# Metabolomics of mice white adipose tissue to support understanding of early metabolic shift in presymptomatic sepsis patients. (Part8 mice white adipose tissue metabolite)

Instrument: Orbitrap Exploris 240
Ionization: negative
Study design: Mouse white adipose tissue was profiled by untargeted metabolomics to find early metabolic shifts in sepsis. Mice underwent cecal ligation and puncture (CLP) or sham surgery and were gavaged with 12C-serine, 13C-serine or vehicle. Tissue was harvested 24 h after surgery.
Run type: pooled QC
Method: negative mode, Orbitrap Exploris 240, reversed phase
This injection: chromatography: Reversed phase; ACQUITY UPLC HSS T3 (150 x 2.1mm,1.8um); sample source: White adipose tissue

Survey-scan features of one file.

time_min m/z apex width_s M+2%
7.07 514.325 6.1e4 3 -
7.08 285.080 5.4e4 3 -
7.09 825.419 1.7e5 3 -
7.09 230.986 1.4e5 3 -
7.09 255.087 7.2e4 3 -
7.09 294.982 4.9e4 3 -
7.09 175.097 3.3e4 3 -
7.11 561.254 7.4e4 4 -
7.11 257.103 3.6e4 3 -
7.12 102.934 4.2e4 8 -
7.13 200.129 4.9e4 3 -
7.14 843.902 5.3e4 3 -
7.15 243.124 5.5e4 5 -
7.15 213.015 5.1e4 4 -
7.16 498.330 8.1e4 3 -
7.16 372.214 6.1e4 4 -
7.17 356.255 1.2e5 7 -
7.17 343.140 8.0e4 3 -
7.17 376.224 8.0e4 3 -
7.17 470.249 6.3e4 7 -
7.18 169.925 6.9e4 96 -
7.18 195.103 6.0e4 3 -
7.18 151.113 4.2e4 4 -
7.18 219.066 3.4e4 3 -
7.19 234.924 1.0e5 62 -
7.19 415.235 8.9e4 3 -
7.19 119.908 8.8e4 33 -
7.19 142.914 7.6e4 6 -
7.19 504.233 5.3e4 4 -
7.19 186.904 3.2e4 5 -
7.21 102.934 4.9e4 5 -
7.22 335.110 4.6e4 5 -
7.23 173.082 6.8e4 9 -
7.23 375.166 4.4e4 4 -
7.24 183.005 1.4e5 3 -
7.24 167.108 7.6e4 3 -
7.24 230.986 4.3e4 5 -
7.24 294.982 4.0e4 3 -
7.24 205.035 3.4e4 27 -
7.25 185.082 1.5e5 5 -
7.25 121.029 5.9e4 4 -
7.25 360.239 5.5e4 3 -
7.26 390.240 1.6e5 4 -
7.26 249.032 1.0e5 3 -
7.26 243.124 9.2e4 4 -
7.26 247.963 5.4e4 3 -
7.26 291.903 4.2e4 3 -
7.26 377.950 3.4e4 3 -
7.27 301.932 2.0e5 3 -
7.27 281.010 7.5e4 3 -
7.27 410.896 7.4e4 3 -
7.27 322.941 7.4e4 3 -
7.27 307.968 6.5e4 3 -
7.27 289.906 6.0e4 5 -
7.27 199.098 4.7e4 4 -
7.27 265.974 3.8e4 3 -
7.27 494.879 3.5e4 3 -
7.27 305.013 3.4e4 4 -
7.28 125.097 1.8e5 3 -
7.28 242.038 1.5e5 3 -
7.28 287.044 1.3e5 3 -
7.28 209.079 9.5e4 3 -
7.28 287.023 9.3e4 3 -
7.28 243.036 8.9e4 3 -
7.28 332.020 7.2e4 3 -
7.28 277.016 6.9e4 2 -
7.28 299.096 5.0e4 4 -
7.28 337.961 5.0e4 3 -
7.28 270.020 3.6e4 3 -
7.28 375.932 3.3e4 3 -
7.29 225.008 1.0e5 3 -
7.29 102.934 4.8e4 5 -
7.29 352.933 4.7e4 3 -
7.29 311.003 4.1e4 5 -
7.29 355.010 3.8e4 3 -
7.29 279.012 3.6e4 3 -
7.30 155.071 4.7e4 3 -
7.32 255.070 5.9e4 3 -
7.32 247.136 3.6e4 3 -
7.33 348.051 1.2e5 3 -
7.33 338.023 9.2e4 3 -
7.33 271.166 6.4e4 3 -
7.33 362.031 4.8e4 4 -
7.33 275.150 3.2e4 3 -
7.34 717.395 7.4e4 3 -
7.35 145.087 7.9e4 3 -
7.36 303.145 7.4e4 3 -
7.37 415.954 1.0e5 3 -
7.37 300.026 9.0e4 3 -
7.37 431.030 8.4e4 3 -
7.37 301.023 4.7e4 4 -
7.38 357.196 1.2e5 3 -
7.38 371.255 7.0e4 3 -
7.38 102.934 5.3e4 7 -
7.38 259.119 3.6e4 7 -
7.39 255.062 9.6e4 3 -
7.39 225.008 8.8e4 5 -
7.39 243.036 7.5e4 5 -
7.39 355.031 3.3e4 3 -
7.40 225.025 2.0e5 3 -
7.40 185.082 1.4e5 4 -
7.40 625.430 1.4e5 3 -
7.40 357.966 1.1e5 3 -
7.40 739.423 9.0e4 3 -
7.40 671.436 7.8e4 3 -
7.40 383.966 7.6e4 3 -
7.40 242.038 7.1e4 4 -
7.40 661.407 6.6e4 3 -
7.40 271.119 5.3e4 3 -
7.40 398.939 4.7e4 4 -
7.40 524.870 3.9e4 5 -
7.43 210.077 7.2e4 3 -
7.44 265.108 6.1e4 5 -
7.44 251.129 5.3e4 3 -
7.45 313.111 3.8e4 4 -
7.46 403.197 3.9e4 5 -
7.46 257.139 3.1e4 9 -
7.47 152.035 4.7e4 3 -
7.49 165.979 1.5e5 3 -
7.49 159.103 5.6e4 3 -
7.52 168.103 8.9e4 3 -
7.52 102.934 6.2e4 16 -
7.52 287.044 4.5e4 5 -
7.53 435.958 8.9e4 3 -
7.54 185.118 1.1e5 3 -
7.54 269.086 8.0e4 3 -
7.54 517.780 3.5e4 27 -
7.55 188.951 1.3e5 3 -
7.55 190.949 1.1e5 3 -
7.55 144.962 9.3e4 3 -
7.55 146.959 5.7e4 3 -
7.56 294.066 6.3e4 3 -
7.57 417.213 7.3e4 3 -
7.58 327.906 3.3e4 15 -
7.59 134.987 1.6e5 3 -
7.59 345.155 8.9e4 3 -
7.59 152.035 8.6e4 3 -
7.59 287.150 6.6e4 3 -
7.59 536.084 3.9e4 3 -
7.59 254.176 3.4e4 5 -
7.61 159.103 5.9e4 5 -
7.61 442.166 4.0e4 17 -
7.63 133.907 5.2e4 9 -
7.64 399.977 1.3e5 11 -
7.64 221.082 7.8e4 3 -
7.64 389.949 5.7e4 11 -
7.64 251.096 4.0e4 3 -
7.65 403.953 5.9e4 9 -
7.66 505.049 4.8e4 6 -
7.66 241.144 3.5e4 6 -
7.68 431.229 2.0e5 3 -
7.68 413.191 6.5e4 3 -
7.68 223.901 4.8e4 6 -
7.68 147.947 4.4e4 19 -
7.69 329.086 1.1e5 3 -
7.69 134.895 7.6e4 3 -
7.69 373.045 6.8e4 6 -
7.69 171.947 3.3e4 32 -
7.70 102.934 6.1e4 5 -
7.70 452.923 4.2e4 75 -
7.70 616.768 3.4e4 18 -
7.71 173.118 9.2e4 5 -
7.71 538.826 3.2e4 33 -
7.73 199.134 1.4e5 4 -
7.73 249.113 9.5e4 3 -
7.73 481.962 8.6e4 5 -
7.73 433.105 8.5e4 3 -
7.73 377.070 7.7e4 3 -
7.73 342.101 5.0e4 3 -
7.73 366.054 3.7e4 3 -
7.74 299.044 1.8e5 3 -
7.74 411.980 1.7e5 3 -
7.74 429.051 1.5e5 3 -
7.74 315.058 1.5e5 3 -
7.74 281.027 1.4e5 3 -
7.74 223.028 1.3e5 3 -
7.74 457.982 8.5e4 3 -
7.74 489.973 6.8e4 8 -
7.74 368.977 5.1e4 3 -
7.74 440.041 5.1e4 3 -
7.74 227.129 4.9e4 4 -
7.75 265.148 3.7e4 13 -
7.75 324.881 3.3e4 13 -
7.75 166.051 3.3e4 4 -
7.76 416.207 1.0e5 3 -
7.76 426.968 9.4e4 2 -
7.76 174.926 4.5e4 14 -
7.76 83.931 3.4e4 23 -
7.76 163.978 3.4e4 5 -
7.76 494.816 3.2e4 15 -
7.76 183.856 3.1e4 17 -
7.77 462.805 9.6e4 101 -
7.77 316.875 8.1e4 90 -
7.77 329.234 7.8e4 5 -
7.78 253.144 1.2e5 3 -
7.78 542.822 9.4e4 77 -
7.78 384.861 7.8e4 83 -
7.78 102.933 5.2e4 3 -
7.78 327.164 4.4e4 5 -
7.78 211.134 4.1e4 4 -
